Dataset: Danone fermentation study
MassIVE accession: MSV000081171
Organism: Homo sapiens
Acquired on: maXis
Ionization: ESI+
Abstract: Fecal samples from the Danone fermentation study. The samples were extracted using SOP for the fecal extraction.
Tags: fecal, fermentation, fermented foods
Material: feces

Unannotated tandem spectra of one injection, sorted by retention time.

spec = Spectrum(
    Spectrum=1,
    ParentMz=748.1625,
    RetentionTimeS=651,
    peak_mz=np.array([725.500,725.833,726.167,726.498,726.836,744.175,744.498,744.839,745.163,745.513,746.534]),
    i=np.array([768,999,649,304,148,94,224,334,68,87,51])
)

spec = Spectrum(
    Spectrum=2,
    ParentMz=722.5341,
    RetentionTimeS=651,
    peak_mz=np.array([117.092,175.132,247.829,305.870,389.252,438.290,447.293,467.310,496.331,505.339,525.349,563.379,621.422,679.460]),
    i=np.array([999,577,568,629,657,691,884,751,662,810,690,571,617,889])
)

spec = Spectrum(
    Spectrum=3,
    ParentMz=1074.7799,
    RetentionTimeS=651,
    peak_mz=np.array([101.097,117.095,175.130,505.337,621.423,679.468,737.511,795.536,796.548,853.579,911.634,969.674,970.684,1074.774]),
    i=np.array([120,152,112,199,127,224,269,231,163,200,146,180,124,999])
)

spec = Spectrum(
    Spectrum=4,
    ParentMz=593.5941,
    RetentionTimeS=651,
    peak_mz=np.array([230.986,309.324,310.310,311.310,327.350,328.343,456.841,590.402,590.545,590.734,591.356,593.599]),
    i=np.array([77,210,999,232,96,60,42,120,85,42,68,784])
)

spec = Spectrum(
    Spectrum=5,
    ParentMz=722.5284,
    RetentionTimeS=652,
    peak_mz=np.array([99.080,117.090,175.134,267.178,389.251,409.266,438.291,447.293,467.311,496.331,505.339,563.377,621.420,679.459]),
    i=np.array([591,943,698,562,665,539,553,905,705,534,627,647,691,999])
)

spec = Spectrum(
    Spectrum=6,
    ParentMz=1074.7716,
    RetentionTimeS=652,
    peak_mz=np.array([87.044,115.077,117.090,244.166,447.290,563.396,679.466,680.469,737.487,795.560,853.578,854.598,911.624,1074.776]),
    i=np.array([270,185,189,162,289,162,442,191,306,263,213,213,385,999])
)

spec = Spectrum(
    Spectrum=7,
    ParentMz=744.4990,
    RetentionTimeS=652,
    peak_mz=np.array([701.479,724.818,725.137,725.498,725.594,725.833,726.167,726.509,726.838,741.490,742.510,742.668,742.849,744.502]),
    i=np.array([44,65,65,999,63,819,472,367,44,60,229,48,106,423])
)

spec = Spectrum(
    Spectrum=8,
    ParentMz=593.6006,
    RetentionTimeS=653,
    peak_mz=np.array([309.326,310.313,311.315,327.337,337.108,365.138,590.086,590.402,591.455,593.594]),
    i=np.array([137,999,144,173,57,41,67,55,54,663])
)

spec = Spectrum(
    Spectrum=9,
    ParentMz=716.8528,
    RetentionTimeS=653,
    peak_mz=np.array([99.081,117.092,267.175,305.874,389.256,409.268,409.773,438.289,447.292,467.308,467.814,496.330,505.332,525.347]),
    i=np.array([480,883,710,465,696,646,538,622,691,999,498,549,532,506])
)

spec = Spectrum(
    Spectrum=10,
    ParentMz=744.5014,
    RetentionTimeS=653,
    peak_mz=np.array([87.043,317.209,337.103,725.498,725.831,726.165,726.506,726.834,740.864,741.178,741.483,742.530,742.866,744.500]),
    i=np.array([81,52,71,821,999,642,314,70,58,67,59,80,159,447])
)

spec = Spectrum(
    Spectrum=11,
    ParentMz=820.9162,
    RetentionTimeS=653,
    peak_mz=np.array([159.141,175.133,337.105,389.251,438.291,447.297,496.326,505.327,612.414,679.458,726.160,726.500,818.547,818.920]),
    i=np.array([589,984,844,999,806,659,860,666,736,728,666,635,961,651])
)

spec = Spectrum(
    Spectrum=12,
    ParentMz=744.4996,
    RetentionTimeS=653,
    peak_mz=np.array([87.044,226.953,725.499,725.835,726.170,726.502,726.839,727.171,741.186,741.513,741.987,742.513,742.860,744.504]),
    i=np.array([73,44,829,999,567,231,118,53,63,50,55,168,210,722])
)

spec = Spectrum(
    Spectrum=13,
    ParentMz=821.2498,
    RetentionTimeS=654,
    peak_mz=np.array([175.133,233.173,364.250,438.286,447.299,467.316,554.376,563.379,680.467,726.498,803.226,803.896,818.583,821.257]),
    i=np.array([191,146,178,210,233,278,182,170,153,201,163,176,231,999])
)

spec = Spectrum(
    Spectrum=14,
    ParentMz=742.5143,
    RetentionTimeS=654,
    peak_mz=np.array([87.044,317.211,337.108,670.115,701.468,725.497,725.836,726.159,737.523,738.763,739.500,739.601,740.488,742.507]),
    i=np.array([630,398,398,241,294,999,961,521,336,350,270,511,294,786])
)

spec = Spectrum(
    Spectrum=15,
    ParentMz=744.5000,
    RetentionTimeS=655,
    peak_mz=np.array([87.044,99.082,285.851,725.496,725.833,726.165,726.505,726.836,735.514,741.506,741.830,742.492,742.852,744.508]),
    i=np.array([60,50,45,859,942,485,188,49,49,47,45,111,135,999])
)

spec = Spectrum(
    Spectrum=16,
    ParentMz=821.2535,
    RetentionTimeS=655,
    peak_mz=np.array([117.089,438.290,447.301,496.321,525.357,554.364,615.587,725.504,726.178,795.539,802.891,819.262,819.593,821.247]),
    i=np.array([466,291,463,477,638,354,354,563,410,328,328,343,317,999])
)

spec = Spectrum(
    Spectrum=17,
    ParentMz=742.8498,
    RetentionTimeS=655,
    peak_mz=np.array([81.032,87.043,229.141,233.181,317.214,725.499,725.828,726.169,726.505,739.539,739.610,740.580,741.176,742.845]),
    i=np.array([123,184,103,105,118,999,725,303,167,171,157,101,120,407])
)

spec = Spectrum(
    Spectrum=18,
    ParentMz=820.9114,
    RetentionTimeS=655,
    peak_mz=np.array([87.044,117.091,447.296,525.347,525.853,554.376,563.380,583.386,612.410,725.499,737.509,795.548,819.255,820.919]),
    i=np.array([266,212,319,272,251,274,206,180,212,227,272,234,360,999])
)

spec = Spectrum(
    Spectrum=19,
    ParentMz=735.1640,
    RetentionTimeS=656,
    peak_mz=np.array([87.044,101.097,591.380,689.439,690.446,731.158,731.494,731.840,732.026,732.500,733.171,733.481,733.546,735.162]),
    i=np.array([100,111,106,143,84,114,359,213,93,87,110,216,99,999])
)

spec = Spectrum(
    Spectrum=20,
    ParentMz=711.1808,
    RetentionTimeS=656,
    peak_mz=np.array([108.086,115.077,117.090,175.133,215.153,226.952,273.183,298.878,337.113,365.134,366.143,367.143,447.288,505.328]),
    i=np.array([220,149,172,204,131,136,143,165,132,999,750,145,160,135])
)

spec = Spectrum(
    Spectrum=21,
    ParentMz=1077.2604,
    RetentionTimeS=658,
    peak_mz=np.array([87.045,216.172,447.298,505.333,621.418,679.464,737.499,795.540,853.586,911.628,1074.271,1074.776,1075.287,1077.254]),
    i=np.array([14,10,19,17,23,25,15,43,17,16,88,89,84,999])
)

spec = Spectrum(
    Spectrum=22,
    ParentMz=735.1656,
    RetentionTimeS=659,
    peak_mz=np.array([87.041,177.114,226.947,229.140,311.180,337.104,417.248,533.336,689.437,731.498,731.820,733.186,733.509,735.164]),
    i=np.array([105,95,142,94,99,119,132,94,117,299,182,132,152,999])
)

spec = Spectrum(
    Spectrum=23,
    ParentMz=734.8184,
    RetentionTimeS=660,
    peak_mz=np.array([87.044,117.095,226.951,302.197,313.199,330.217,505.345,525.863,689.448,731.154,731.498,732.528,732.643,733.169]),
    i=np.array([278,256,318,245,285,220,223,212,256,304,999,212,234,413])
)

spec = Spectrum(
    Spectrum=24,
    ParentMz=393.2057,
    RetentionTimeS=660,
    peak_mz=np.array([90.979,120.988,122.980,158.964,191.063,226.947,263.099,265.107,325.194,327.932,337.102,391.129,391.174,393.208]),
    i=np.array([148,100,52,126,57,265,57,52,48,83,143,50,52,999])
)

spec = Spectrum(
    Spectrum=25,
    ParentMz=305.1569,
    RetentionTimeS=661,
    peak_mz=np.array([80.908,80.944,90.977,91.055,138.906,177.044,221.195,230.141,245.119,303.092,303.114,303.141,303.229,305.156]),
    i=np.array([39,25,28,39,28,28,28,42,28,25,32,120,40,999])
)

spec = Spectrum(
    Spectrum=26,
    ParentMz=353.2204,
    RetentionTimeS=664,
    peak_mz=np.array([124.086,148.087,230.140,231.146]),
    i=np.array([108,200,999,123])
)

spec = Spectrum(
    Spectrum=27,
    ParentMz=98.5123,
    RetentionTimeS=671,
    peak_mz=np.array([77.998,87.005,88.951,90.948,95.011,96.010,97.009]),
    i=np.array([53,999,53,211,79,746,153])
)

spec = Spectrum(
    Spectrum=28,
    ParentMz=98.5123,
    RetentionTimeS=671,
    peak_mz=np.array([80.975,86.006,87.005,90.948,96.009]),
    i=np.array([62,92,999,82,785])
)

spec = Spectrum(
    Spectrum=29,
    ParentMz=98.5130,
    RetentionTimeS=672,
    peak_mz=np.array([78.000,82.999,86.006,86.953,87.004,88.004,90.948,96.008,97.009]),
    i=np.array([103,56,65,43,999,117,68,719,165])
)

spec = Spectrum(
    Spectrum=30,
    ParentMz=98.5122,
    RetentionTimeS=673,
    peak_mz=np.array([77.998,80.977,86.008,87.004,88.004,88.021,90.948,96.009,96.983,97.011]),
    i=np.array([65,50,75,999,58,43,130,999,55,271])
)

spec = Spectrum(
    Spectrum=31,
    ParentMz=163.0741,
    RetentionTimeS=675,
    peak_mz=np.array([83.048,92.946,96.059,105.033,106.039,125.963,129.084,131.973,132.080,138.966,139.985,148.988,160.030,163.075]),
    i=np.array([44,48,40,549,59,34,35,38,32,37,37,40,37,999])
)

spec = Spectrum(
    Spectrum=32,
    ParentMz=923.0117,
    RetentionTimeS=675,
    peak_mz=np.array([247.934,250.913,256.969,319.930,321.929,545.959,565.963,657.966,675.983,677.972,789.905,789.991,790.996,923.011]),
    i=np.array([143,167,85,135,213,103,209,101,118,463,81,733,88,999])
)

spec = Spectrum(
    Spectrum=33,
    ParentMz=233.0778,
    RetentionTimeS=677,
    peak_mz=np.array([105.033,127.112,170.914,188.924,190.959,193.929,202.932,209.063,209.953,211.939,213.985,218.083,220.918,233.081]),
    i=np.array([135,62,69,179,78,110,59,130,85,248,46,94,48,999])
)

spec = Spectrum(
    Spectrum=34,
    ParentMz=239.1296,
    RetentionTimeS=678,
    peak_mz=np.array([105.032,160.939,163.075,170.915,186.079,188.928,193.922,206.935,211.941,215.932,216.919,229.953,233.952,234.922]),
    i=np.array([613,150,999,169,120,441,331,377,600,132,178,187,162,135])
)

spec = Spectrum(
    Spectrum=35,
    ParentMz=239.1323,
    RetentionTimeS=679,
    peak_mz=np.array([105.034,160.946,163.075,170.914,178.955,186.965,188.926,192.921,193.937,211.940,212.930,215.914,216.916,233.924]),
    i=np.array([459,149,999,282,124,87,200,108,191,257,83,161,138,101])
)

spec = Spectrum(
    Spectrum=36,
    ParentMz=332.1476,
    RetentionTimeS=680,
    peak_mz=np.array([105.034,149.060,150.062,268.894]),
    i=np.array([64,999,135,109])
)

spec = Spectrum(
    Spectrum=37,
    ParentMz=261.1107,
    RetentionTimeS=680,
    peak_mz=np.array([171.977,189.128,190.964,192.888,211.932,211.987,213.975,217.041,220.908,238.935,242.911,244.280,255.900,261.107]),
    i=np.array([78,65,112,58,68,61,129,85,61,104,63,112,87,999])
)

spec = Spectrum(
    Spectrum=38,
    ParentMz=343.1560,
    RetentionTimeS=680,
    peak_mz=np.array([105.033,163.075,164.079]),
    i=np.array([193,999,101])
)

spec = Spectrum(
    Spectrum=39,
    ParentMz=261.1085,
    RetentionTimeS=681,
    peak_mz=np.array([105.032,105.069,147.082,169.121,172.951,175.010,191.069,220.921,227.158,238.924,248.929,256.879,258.913,261.108]),
    i=np.array([38,32,35,34,111,34,43,53,34,34,38,36,55,999])
)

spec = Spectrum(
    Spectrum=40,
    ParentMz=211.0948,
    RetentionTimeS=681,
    peak_mz=np.array([105.034,106.037,149.060,150.060,170.914,180.907,188.924]),
    i=np.array([426,54,999,111,78,52,88])
)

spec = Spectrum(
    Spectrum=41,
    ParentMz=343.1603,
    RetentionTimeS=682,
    peak_mz=np.array([105.034,163.077,164.078]),
    i=np.array([337,999,124])
)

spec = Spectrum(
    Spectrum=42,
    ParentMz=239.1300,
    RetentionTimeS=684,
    peak_mz=np.array([84.960,105.032,150.982,160.942,163.075,164.080,170.915,171.922,188.922,206.940,210.095,211.941,215.913,216.923]),
    i=np.array([118,841,142,136,999,321,200,185,375,130,127,545,179,118])
)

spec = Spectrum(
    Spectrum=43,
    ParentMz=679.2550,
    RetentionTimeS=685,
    peak_mz=np.array([105.038,149.060,305.948,337.104,343.150,365.139,366.138,367.141,456.726,557.942,577.762,578.880,583.874,588.904]),
    i=np.array([72,118,97,376,72,999,176,125,77,69,66,87,74,77])
)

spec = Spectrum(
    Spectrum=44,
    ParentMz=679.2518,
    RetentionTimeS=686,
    peak_mz=np.array([105.029,228.955,325.740,337.105,338.112,339.121,365.102,365.135,366.139,367.130,484.781,545.732,579.655,580.733]),
    i=np.array([67,76,93,384,140,101,76,999,250,67,87,67,70,67])
)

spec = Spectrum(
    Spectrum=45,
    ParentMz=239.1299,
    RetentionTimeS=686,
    peak_mz=np.array([105.033,150.987,163.076,164.077,168.010,170.919,174.030,178.954,188.927,193.926,202.132,203.922,211.936,216.926]),
    i=np.array([338,115,999,138,70,212,70,108,219,122,72,86,126,70])
)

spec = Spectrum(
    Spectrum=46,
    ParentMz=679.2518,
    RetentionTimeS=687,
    peak_mz=np.array([105.029,241.039,337.104,338.112,339.114,365.043,365.137,366.137,367.091,387.055,498.729,500.682,624.024,639.827]),
    i=np.array([66,64,298,215,105,68,999,188,66,70,61,99,70,61])
)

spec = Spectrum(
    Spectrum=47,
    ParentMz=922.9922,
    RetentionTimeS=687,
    peak_mz=np.array([229.927,245.942,247.935,319.934,321.930,339.942,341.933,451.950,453.952,545.952,565.962,677.978,678.978,789.990]),
    i=np.array([142,105,379,222,202,119,142,99,207,110,197,999,133,842])
)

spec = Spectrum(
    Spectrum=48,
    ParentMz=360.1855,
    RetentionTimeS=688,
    peak_mz=np.array([105.033,163.075,164.081,262.883,296.860,314.876,332.885,334.848]),
    i=np.array([114,999,155,43,50,118,87,45])
)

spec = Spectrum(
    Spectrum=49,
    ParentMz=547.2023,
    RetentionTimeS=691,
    peak_mz=np.array([233.079,291.835,334.772,337.105,338.105,339.050,468.923,512.375,526.505,529.014,538.977]),
    i=np.array([190,46,42,999,254,48,40,53,70,63,50])
)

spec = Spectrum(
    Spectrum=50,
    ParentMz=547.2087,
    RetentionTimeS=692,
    peak_mz=np.array([77.040,105.035,149.059,205.992,233.081,337.103,338.107,340.833,368.794,469.050,482.814,492.734,501.492]),
    i=np.array([51,161,68,50,153,999,208,47,49,42,46,42,68])
)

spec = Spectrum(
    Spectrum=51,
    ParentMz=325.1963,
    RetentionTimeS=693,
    peak_mz=np.array([220.011,254.865,256.078,275.874,277.916,279.876,285.867,286.885,288.874,292.891,300.879,310.878,313.095,325.201]),
    i=np.array([73,79,76,111,76,82,102,126,79,96,73,88,96,999])
)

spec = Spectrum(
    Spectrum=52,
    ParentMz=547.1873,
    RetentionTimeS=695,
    peak_mz=np.array([149.065,233.081,234.079,337.106,338.111,469.053]),
    i=np.array([49,100,52,999,152,70])
)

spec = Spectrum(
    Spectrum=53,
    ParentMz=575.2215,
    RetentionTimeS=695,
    peak_mz=np.array([197.013,233.092,261.109,262.117,319.812,332.861,337.104,338.104,365.093,365.136,366.143,405.467,485.100,489.271]),
    i=np.array([75,68,260,124,77,68,999,246,80,528,176,66,75,63])
)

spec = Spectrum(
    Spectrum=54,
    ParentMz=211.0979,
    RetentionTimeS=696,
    peak_mz=np.array([105.034,149.059,150.063]),
    i=np.array([262,999,121])
)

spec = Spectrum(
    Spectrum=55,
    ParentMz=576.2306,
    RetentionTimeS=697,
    peak_mz=np.array([149.061,233.075,261.111,262.113,337.105,338.076,338.107,365.139,366.135,366.766,445.735,477.795,486.285,490.778]),
    i=np.array([134,55,538,87,999,119,189,897,244,60,62,55,68,60])
)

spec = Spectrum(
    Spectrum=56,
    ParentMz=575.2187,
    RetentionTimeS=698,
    peak_mz=np.array([233.081,261.112,262.105,337.051,337.106,338.106,347.842,365.100,365.135,366.140,473.037,478.246,480.088,493.324]),
    i=np.array([114,732,102,71,999,183,74,221,783,427,86,71,102,76])
)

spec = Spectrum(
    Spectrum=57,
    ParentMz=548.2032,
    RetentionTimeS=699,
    peak_mz=np.array([233.080,337.104,338.105]),
    i=np.array([178,999,141])
)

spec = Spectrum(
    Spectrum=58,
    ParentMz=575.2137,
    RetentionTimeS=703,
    peak_mz=np.array([105.033,261.109,262.120,315.058,337.059,337.106,338.104,365.135,366.138,419.015,420.782,451.052,538.205,550.976]),
    i=np.array([163,434,121,70,78,999,195,967,335,99,107,115,86,80])
)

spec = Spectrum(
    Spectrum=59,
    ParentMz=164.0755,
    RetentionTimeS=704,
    peak_mz=np.array([79.053,99.043,100.991,104.985,105.034,106.037,106.101,119.982,139.978,145.020,147.077,148.045,152.045,164.078]),
    i=np.array([84,59,67,95,999,120,61,120,92,73,64,70,95,201])
)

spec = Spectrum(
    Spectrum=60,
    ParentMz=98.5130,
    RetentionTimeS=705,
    peak_mz=np.array([75.999,87.006,88.006,96.009,97.008]),
    i=np.array([279,674,317,999,178])
)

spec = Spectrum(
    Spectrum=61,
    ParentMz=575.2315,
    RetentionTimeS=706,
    peak_mz=np.array([149.059,163.070,261.110,262.111,283.025,337.103,338.103,338.128,365.138,366.139,367.138,492.705,525.979,546.186]),
    i=np.array([94,65,638,71,70,999,103,73,579,206,131,66,84,65])
)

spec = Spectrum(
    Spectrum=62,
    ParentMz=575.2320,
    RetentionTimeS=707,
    peak_mz=np.array([105.032,261.109,262.120,332.159,337.108,338.110,339.120,365.085,365.135,366.151,367.133,431.266,469.498,491.527]),
    i=np.array([109,557,115,103,860,500,100,88,999,215,94,103,88,145])
)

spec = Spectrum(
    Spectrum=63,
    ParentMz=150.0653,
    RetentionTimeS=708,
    peak_mz=np.array([77.039,80.992,88.014,89.058,95.051,99.079,102.027,105.033,106.038,116.965,118.045,122.017,141.955,150.062]),
    i=np.array([54,78,67,97,70,73,65,832,75,132,92,84,54,999])
)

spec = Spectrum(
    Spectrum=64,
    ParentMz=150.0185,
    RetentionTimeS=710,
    peak_mz=np.array([95.049,104.971,105.003,105.034,106.037,107.946,108.912,113.921,113.959,126.973]),
    i=np.array([195,71,79,999,529,65,65,57,68,113])
)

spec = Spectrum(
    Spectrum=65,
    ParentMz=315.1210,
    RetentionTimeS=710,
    peak_mz=np.array([105.034,149.060,150.063]),
    i=np.array([124,999,160])
)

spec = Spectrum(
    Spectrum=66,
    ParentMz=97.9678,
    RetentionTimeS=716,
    peak_mz=np.array([77.001,87.005,88.003,96.009]),
    i=np.array([579,456,526,999])
)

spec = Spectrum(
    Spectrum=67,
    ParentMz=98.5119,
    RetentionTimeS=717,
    peak_mz=np.array([87.005,88.000,96.009]),
    i=np.array([989,104,999])
)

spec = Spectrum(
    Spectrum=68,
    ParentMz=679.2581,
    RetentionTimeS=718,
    peak_mz=np.array([149.066,164.929,283.034,337.068,337.105,338.105,365.135,366.142,518.490]),
    i=np.array([42,41,41,53,442,121,999,202,43])
)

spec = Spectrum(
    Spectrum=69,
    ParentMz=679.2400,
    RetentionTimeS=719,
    peak_mz=np.array([337.049,337.104,338.104,339.125,365.136,366.136]),
    i=np.array([59,539,69,44,999,150])
)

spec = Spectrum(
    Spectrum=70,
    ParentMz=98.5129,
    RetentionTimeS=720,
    peak_mz=np.array([87.004,90.948,95.013,96.007]),
    i=np.array([999,163,202,509])
)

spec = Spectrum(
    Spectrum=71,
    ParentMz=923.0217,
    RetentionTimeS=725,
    peak_mz=np.array([236.963,247.934,250.912,321.932,339.936,453.952,565.965,655.992,675.983,677.976,678.970,789.994,790.985,923.010]),
    i=np.array([66,199,92,117,74,93,166,80,89,329,94,523,83,999])
)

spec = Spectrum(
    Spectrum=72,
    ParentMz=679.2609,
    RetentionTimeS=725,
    peak_mz=np.array([337.106,338.105,365.136,366.138]),
    i=np.array([608,77,999,118])
)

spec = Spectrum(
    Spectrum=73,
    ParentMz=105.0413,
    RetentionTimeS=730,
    peak_mz=np.array([77.039,94.012,101.952]),
    i=np.array([999,210,202])
)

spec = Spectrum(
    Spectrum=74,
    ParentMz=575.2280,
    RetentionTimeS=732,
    peak_mz=np.array([212.981,234.081,261.107,311.030,327.234,337.106,338.102,365.139,366.139,378.977,433.667,512.207,542.948,551.849]),
    i=np.array([60,52,236,56,62,999,174,625,178,60,50,68,52,58])
)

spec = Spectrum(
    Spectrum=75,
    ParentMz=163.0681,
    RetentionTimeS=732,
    peak_mz=np.array([83.085,97.993,105.033,106.035,115.962,125.094,130.055,155.021]),
    i=np.array([55,81,999,52,45,68,71,45])
)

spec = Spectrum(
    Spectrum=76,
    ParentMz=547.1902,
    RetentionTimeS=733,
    peak_mz=np.array([233.078,337.042,337.105,338.109,339.112]),
    i=np.array([153,42,999,177,66])
)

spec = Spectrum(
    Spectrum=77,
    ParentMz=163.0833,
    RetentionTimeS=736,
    peak_mz=np.array([83.049,84.958,105.033,115.940,116.955,117.982,118.940,118.986,126.966,133.969,160.984]),
    i=np.array([187,67,999,70,70,55,74,113,89,58,70])
)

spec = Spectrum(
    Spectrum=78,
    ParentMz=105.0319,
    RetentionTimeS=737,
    peak_mz=np.array([77.037,83.425,95.044,105.035]),
    i=np.array([148,65,131,999])
)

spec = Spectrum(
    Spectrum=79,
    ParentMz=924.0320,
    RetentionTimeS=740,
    peak_mz=np.array([565.956,677.978,789.991,922.007]),
    i=np.array([52,107,79,999])
)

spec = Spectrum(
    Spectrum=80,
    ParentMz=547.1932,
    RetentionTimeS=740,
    peak_mz=np.array([233.080,337.105,338.108]),
    i=np.array([131,999,219])
)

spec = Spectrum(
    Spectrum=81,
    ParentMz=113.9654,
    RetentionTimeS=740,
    peak_mz=np.array([90.947,100.944,108.957,113.963]),
    i=np.array([735,44,363,999])
)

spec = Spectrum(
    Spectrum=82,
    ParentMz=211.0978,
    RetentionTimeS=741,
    peak_mz=np.array([105.033,149.060,150.065,193.928]),
    i=np.array([543,999,114,48])
)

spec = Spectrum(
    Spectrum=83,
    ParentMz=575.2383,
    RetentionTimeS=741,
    peak_mz=np.array([77.108,105.036,233.078,234.083,261.107,262.112,309.900,337.023,337.106,338.104,365.138,366.142,367.137,444.871]),
    i=np.array([71,68,201,53,466,130,53,58,999,265,687,148,90,66])
)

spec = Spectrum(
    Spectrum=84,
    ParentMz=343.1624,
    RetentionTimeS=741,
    peak_mz=np.array([105.033,163.075,164.079]),
    i=np.array([142,999,108])
)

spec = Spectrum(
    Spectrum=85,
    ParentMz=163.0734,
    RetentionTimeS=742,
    peak_mz=np.array([80.947,84.962,105.007,105.034,106.037,119.975,145.100,156.981,163.075]),
    i=np.array([50,43,63,738,78,71,52,65,999])
)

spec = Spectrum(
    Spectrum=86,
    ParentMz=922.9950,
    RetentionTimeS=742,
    peak_mz=np.array([229.918,245.936,247.933,319.935,321.930,341.934,433.937,453.953,545.958,565.964,566.945,677.977,678.981,789.988]),
    i=np.array([113,139,146,155,160,125,131,136,112,340,106,999,126,856])
)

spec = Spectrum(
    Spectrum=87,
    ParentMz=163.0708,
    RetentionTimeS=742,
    peak_mz=np.array([81.014,100.943,105.034,106.034,115.961,117.054,120.979,127.042,137.013,139.032,139.977,144.985,153.978,163.074]),
    i=np.array([72,89,802,61,80,86,58,61,58,53,55,119,72,999])
)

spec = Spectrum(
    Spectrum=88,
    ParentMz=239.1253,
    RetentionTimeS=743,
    peak_mz=np.array([105.033,106.038,115.073,149.056,150.983,163.075,164.079,175.919,186.994,195.047,198.108,205.125,209.958,210.978]),
    i=np.array([482,58,46,47,108,999,91,104,46,58,51,42,75,42])
)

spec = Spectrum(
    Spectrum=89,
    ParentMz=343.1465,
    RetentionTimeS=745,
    peak_mz=np.array([105.034,163.075,164.078]),
    i=np.array([335,999,120])
)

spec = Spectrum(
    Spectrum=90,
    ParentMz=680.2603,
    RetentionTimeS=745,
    peak_mz=np.array([320.677,337.103,337.143,338.111,339.113,365.136,366.139]),
    i=np.array([42,789,54,115,40,999,240])
)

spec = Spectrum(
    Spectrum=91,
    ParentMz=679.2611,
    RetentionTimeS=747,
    peak_mz=np.array([337.105,338.107,365.069,365.136,366.142,566.221]),
    i=np.array([578,152,64,999,325,56])
)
